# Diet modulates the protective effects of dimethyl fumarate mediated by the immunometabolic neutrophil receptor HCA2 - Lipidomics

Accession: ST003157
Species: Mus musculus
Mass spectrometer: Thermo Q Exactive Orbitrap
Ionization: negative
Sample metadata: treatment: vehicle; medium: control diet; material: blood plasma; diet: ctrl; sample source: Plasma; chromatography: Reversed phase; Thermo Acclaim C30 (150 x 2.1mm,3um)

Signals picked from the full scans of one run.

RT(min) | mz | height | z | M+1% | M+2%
0.17 | 366.8700 | 3.2e4 | - | - | -
0.58 | 483.7975 | 8.6e4 | - | - | -
0.58 | 469.7818 | 8.4e4 | - | - | -
0.58 | 497.8134 | 3.9e4 | - | - | -
0.58 | 352.8540 | 3.5e4 | - | - | -
1.21 | 510.8791 | 4.8e5 | - | - | -
1.26 | 1431.7661 | 5.7e5 | - | - | -
1.26 | 1433.7715 | 4.4e5 | - | - | -
1.26 | 516.8249 | 4.1e5 | - | - | -
1.26 | 584.8125 | 3.4e5 | - | - | -
1.26 | 652.7977 | 2.2e5 | - | - | -
1.34 | 349.0005 | 3.4e5 | - | - | -
1.38 | 1266.6956 | 5.1e5 | - | - | -
1.43 | 313.0524 | 4.9e5 | - | - | -
1.47 | 316.0438 | 2.3e5 | - | - | -
1.54 | 359.1890 | 5.8e5 | - | - | -
1.54 | 347.0024 | 5.0e5 | - | - | -
1.57 | 305.1425 | 4.1e5 | - | - | -
1.60 | 365.0228 | 7.0e5 | - | - | -
1.60 | 995.1300 | 3.4e5 | - | - | -
1.60 | 725.0228 | 1.7e5 | - | - | -
1.63 | 270.1706 | 2.9e5 | - | - | -
1.63 | 1032.0738 | 2.0e5 | - | - | -
1.63 | 979.1623 | 1.8e5 | - | - | -
1.67 | 501.3214 | 4.0e5 | - | - | -
1.67 | 293.1754 | 3.2e5 | - | - | -
1.67 | 395.2428 | 3.0e5 | - | - | -
1.67 | 703.0392 | 2.9e5 | - | - | -
1.71 | 420.2174 | 4.0e5 | 1 | 37 | -
1.71 | 311.2223 | 3.3e5 | - | - | -
1.71 | 761.3535 | 2.9e5 | - | - | -
1.71 | 491.3368 | 2.4e5 | - | - | -
1.75 | 263.1648 | 4.4e5 | - | - | -
1.75 | 994.1228 | 2.3e5 | - | - | -
1.75 | 972.1406 | 2.0e5 | - | - | -
1.75 | 718.0020 | 1.6e5 | - | - | -
1.79 | 349.2375 | 2.6e5 | - | - | -
1.81 | 471.3107 | 1.7e5 | - | - | -
1.81 | 634.1509 | 1.4e5 | - | - | -
1.81 | 281.1755 | 1.2e5 | - | - | -
1.81 | 449.3265 | 8.8e4 | - | - | -
1.84 | 485.3266 | 1.8e5 | - | - | -
1.87 | 313.2379 | 5.8e5 | - | - | -
1.87 | 685.2882 | 1.0e5 | - | - | -
1.91 | 778.9652 | 9.9e4 | - | - | -
1.91 | 343.0619 | 8.7e4 | - | - | -
1.91 | 291.0915 | 8.3e4 | - | - | -
1.93 | 283.1909 | 1.7e5 | - | - | -
1.96 | 457.3320 | 6.6e5 | 1 | 26 | -
1.96 | 702.0314 | 2.0e5 | - | - | -
1.96 | 277.1804 | 1.7e5 | - | - | -
1.96 | 321.1468 | 1.6e5 | - | - | -
1.96 | 731.0345 | 1.6e5 | - | - | -
1.96 | 1070.0238 | 1.1e5 | - | - | -
1.99 | 297.1524 | 4.4e5 | 1 | 25 | -
1.99 | 343.9728 | 1.3e5 | - | - | -
1.99 | 353.0095 | 6.4e4 | - | - | -
2.01 | 655.4427 | 1.2e5 | - | - | -
2.01 | 418.9992 | 1.2e5 | - | - | -
2.01 | 1069.0166 | 9.8e4 | - | - | -
2.05 | 710.9786 | 2.3e5 | 1 | 63 | -
2.05 | 688.9970 | 2.2e5 | - | - | -
2.05 | 696.0155 | 2.0e5 | - | - | -
2.05 | 772.9532 | 1.1e5 | - | - | -
2.05 | 674.0070 | 7.1e4 | - | - | -
2.08 | 536.2990 | 1.4e5 | - | - | -
2.08 | 1047.0333 | 1.1e5 | - | - | -
2.08 | 285.2067 | 1.1e5 | - | - | -
2.08 | 309.2065 | 1.0e5 | - | - | -
2.10 | 485.0682 | 1.4e5 | - | - | -
2.10 | 724.0134 | 7.9e4 | - | - | -
2.16 | 483.3111 | 2.3e5 | - | - | -
2.18 | 315.2534 | 4.9e5 | - | - | -
2.18 | 610.3144 | 2.1e5 | 1 | 41 | -
2.18 | 501.2997 | 2.0e5 | - | - | -
2.18 | 326.1871 | 1.4e5 | - | - | -
2.18 | 301.2167 | 1.3e5 | - | - | -
2.18 | 469.2954 | 1.1e5 | - | - | -
2.18 | 550.2930 | 1.1e5 | - | - | -
2.22 | 309.1736 | 3.4e5 | - | - | -
2.22 | 654.3026 | 1.4e5 | - | - | -
2.25 | 643.2885 | 1.2e5 | - | - | -
2.25 | 498.2622 | 1.0e5 | - | - | -
2.29 | 311.2222 | 3.9e5 | - | - | -
2.29 | 295.2273 | 2.1e5 | - | - | -
2.29 | 630.3019 | 1.6e5 | - | - | -
2.34 | 452.2779 | 4.4e5 | - | - | -
2.81 | 344.9971 | 3.3e5 | - | - | -
2.84 | 492.3083 | 4.3e5 | - | - | -
2.84 | 341.9986 | 2.9e5 | - | - | -
2.89 | 658.3334 | 4.8e5 | - | - | -
2.89 | 457.3314 | 4.1e5 | - | - | -
2.93 | 1221.6494 | 3.2e5 | - | - | -
3.34 | 702.3198 | 6.2e5 | - | - | -
3.39 | 2058.2459 | 4.0e5 | - | - | -
3.39 | 2102.2748 | 3.7e5 | 1 | 116 | -
3.39 | 378.2406 | 3.1e5 | - | - | -
3.39 | 455.3156 | 2.9e5 | - | - | -
3.44 | 2015.2204 | 5.0e5 | - | - | -
3.48 | 1882.1415 | 6.8e5 | 1 | 86 | 55
3.48 | 1838.1181 | 6.7e5 | 1 | 100 | 59
3.48 | 653.4048 | 5.2e5 | 1 | 35 | -
3.48 | 1926.1672 | 5.0e5 | 1 | 145 | 69
3.48 | 524.3342 | 4.1e5 | - | - | -
3.48 | 464.3133 | 3.6e5 | - | - | -
3.48 | 1973.2033 | 1.1e5 | - | - | -
3.48 | 307.2634 | 9.9e4 | - | - | -
3.48 | 405.1882 | 9.4e4 | - | - | -
3.48 | 565.3333 | 8.6e4 | - | - | -
3.48 | 496.3034 | 7.9e4 | - | - | -
3.52 | 1794.0917 | 6.5e5 | 1 | 100 | 64
3.52 | 1750.0678 | 6.2e5 | 1 | 93 | 53
3.52 | 627.4830 | 9.4e4 | - | - | -
3.57 | 1706.0407 | 5.2e5 | 1 | 99 | 56
3.57 | 379.2436 | 5.2e4 | - | - | -
3.62 | 436.2822 | 5.4e5 | - | - | -
3.62 | 1662.0164 | 5.0e5 | 1 | 89 | 43
3.62 | 1617.9889 | 3.8e5 | 1 | 85 | 47
3.62 | 622.3328 | 3.6e5 | 1 | 25 | -
3.62 | 1573.9640 | 2.9e5 | 1 | 88 | 42
3.62 | 690.3204 | 1.9e5 | - | - | -
3.62 | 758.3073 | 1.2e5 | - | - | -
3.62 | 598.3712 | 7.4e4 | - | - | -
3.62 | 588.3299 | 6.9e4 | - | - | -
3.62 | 547.9563 | 6.8e4 | - | - | -
3.62 | 676.1610 | 6.4e4 | - | - | -
3.62 | 710.9795 | 5.6e4 | - | - | -
3.66 | 413.3053 | 3.0e5 | - | - | -
3.66 | 1229.3308 | 2.5e5 | 1 | 77 | -
3.66 | 1529.9382 | 2.1e5 | 1 | 78 | 44
3.66 | 494.2880 | 1.6e5 | - | - | -
3.66 | 269.2479 | 1.6e5 | - | - | -
3.66 | 585.1583 | 4.0e4 | - | - | -
3.71 | 552.3666 | 6.0e5 | 1 | 32 | -
3.71 | 602.1614 | 5.8e5 | 1 | 34 | -
3.71 | 682.1486 | 2.4e5 | 1 | 45 | -
3.71 | 466.2933 | 1.8e5 | - | - | -
3.71 | 1485.9119 | 1.6e5 | - | - | -
3.71 | 750.1356 | 1.6e5 | - | - | -
3.71 | 674.1833 | 1.5e5 | - | - | -
3.71 | 674.2182 | 1.0e5 | - | - | -
3.71 | 959.1639 | 6.5e4 | - | - | -
3.71 | 624.1442 | 4.5e4 | - | - | -
3.76 | 557.1075 | 5.2e5 | - | - | -
3.76 | 580.3611 | 4.6e5 | 1 | 50 | -
3.76 | 485.0681 | 4.4e5 | - | - | -
3.76 | 520.3400 | 3.4e5 | - | - | -
3.76 | 462.2980 | 1.5e5 | - | - | -
3.76 | 524.2985 | 1.3e5 | - | - | -
3.76 | 271.2273 | 9.5e4 | - | - | -
3.79 | 489.2770 | 2.1e5 | - | - | -
3.83 | 535.3996 | 6.8e5 | 1 | 32 | -
3.83 | 694.4289 | 1.5e5 | - | - | -
3.83 | 424.2848 | 1.5e5 | - | - | -
3.83 | 557.3812 | 1.3e5 | - | - | -
3.83 | 339.1992 | 1.2e5 | - | - | -
3.87 | 1363.6731 | 4.1e5 | - | - | -
3.87 | 634.4075 | 9.1e4 | - | - | -
3.95 | 867.3577 | 3.6e5 | - | - | -
3.98 | 1081.6960 | 6.5e5 | - | - | -
3.98 | 558.3319 | 6.3e5 | - | - | -
4.01 | 1390.7172 | 5.0e5 | 1 | 92 | -
4.01 | 626.3206 | 3.0e5 | - | - | -
4.09 | 564.3303 | 3.1e5 | - | - | -
4.14 | 548.2961 | 5.4e5 | - | - | -
4.14 | 344.9973 | 2.8e5 | - | - | -
4.14 | 538.4179 | 2.6e5 | - | - | -
4.14 | 559.3964 | 2.4e5 | - | - | -
4.14 | 300.0043 | 1.6e5 | - | - | -
4.16 | 772.3235 | 6.6e5 | 1 | 39 | -
4.16 | 315.0409 | 4.4e5 | - | - | -
4.16 | 840.3109 | 4.1e5 | - | - | -
4.16 | 361.1626 | 3.6e5 | - | - | -
4.16 | 293.1752 | 2.8e5 | - | - | -
4.16 | 908.2985 | 2.8e5 | 1 | 56 | -
4.16 | 581.4543 | 1.9e5 | - | - | -
4.16 | 616.2837 | 1.8e5 | - | - | -
4.16 | 1003.3334 | 1.7e5 | - | - | -
4.16 | 339.1993 | 9.6e4 | - | - | -
4.16 | 280.2357 | 8.6e4 | - | - | -
4.19 | 976.2860 | 2.2e5 | 1 | 31 | -
4.19 | 378.2411 | 1.0e5 | - | - | -
4.19 | 963.5829 | 8.2e4 | - | - | -
4.19 | 570.1713 | 7.6e4 | - | - | -
4.19 | 884.3370 | 7.1e4 | - | - | -
4.19 | 380.1597 | 7.1e4 | - | - | -
4.19 | 898.2696 | 6.4e4 | - | - | -
4.19 | 1020.3121 | 6.3e4 | - | - | -
4.19 | 560.3712 | 5.5e4 | - | - | -
4.21 | 825.1074 | 5.0e5 | 1 | 43 | 32
4.21 | 566.3465 | 7.9e4 | - | - | -
4.21 | 797.1113 | 7.6e4 | - | - | -
4.21 | 620.3927 | 6.9e4 | - | - | -
4.21 | 405.1890 | 6.9e4 | - | - | -
4.24 | 655.1592 | 1.5e5 | - | - | -
4.24 | 441.2025 | 1.3e5 | - | - | -
4.24 | 656.1599 | 1.1e5 | 1 | 54 | 34
4.24 | 313.0781 | 8.0e4 | - | - | -
4.24 | 399.2366 | 5.3e4 | - | - | -
4.24 | 395.2434 | 3.6e4 | - | - | -
